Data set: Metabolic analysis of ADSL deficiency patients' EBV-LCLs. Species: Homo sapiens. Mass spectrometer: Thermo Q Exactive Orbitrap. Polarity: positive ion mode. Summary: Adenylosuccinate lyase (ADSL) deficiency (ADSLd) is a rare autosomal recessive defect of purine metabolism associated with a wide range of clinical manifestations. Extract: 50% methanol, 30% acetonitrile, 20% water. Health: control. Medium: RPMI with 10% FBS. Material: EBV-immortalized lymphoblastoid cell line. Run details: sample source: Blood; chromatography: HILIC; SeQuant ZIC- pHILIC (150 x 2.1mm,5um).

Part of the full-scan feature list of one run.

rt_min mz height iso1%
7.28 780.633 1.3e5 -
7.28 290.161 1.2e5 -
7.28 221.138 1.1e5 -
7.28 177.055 1.0e5 -
7.28 126.091 1.0e5 -
7.28 296.150 9.8e4 -
7.28 333.189 8.3e4 -
7.30 200.173 2.0e5 -
7.30 223.108 1.9e5 -
7.30 248.027 1.9e5 -
7.30 119.049 1.4e5 -
7.32 123.044 3.3e5 -
7.32 236.073 1.2e5 -
7.32 198.124 1.0e5 -
7.32 337.177 9.8e4 -
7.36 141.114 1.1e6 -
7.36 128.071 6.7e5 -
7.36 109.076 1.1e5 -
7.36 150.055 9.1e4 -
7.36 168.113 8.4e4 -
7.38 332.186 3.2e5 -
7.38 134.081 1.9e5 -
7.38 90.055 9.4e4 -
7.40 162.105 5.7e5 -
7.40 167.082 1.7e5 -
7.42 212.085 1.6e5 -
7.42 224.128 9.8e4 -
7.42 200.059 8.7e4 -
7.42 240.159 8.5e4 -
7.42 98.071 8.4e4 -
7.44 162.091 3.7e5 -
7.44 162.131 2.1e5 -
7.44 123.078 1.9e5 -
7.44 122.067 1.4e5 -
7.44 183.078 9.7e4 -
7.47 249.135 3.0e5 -
7.47 300.202 2.4e5 -
7.47 142.086 2.0e5 -
7.47 162.055 1.9e5 -
7.47 102.068 9.1e4 -
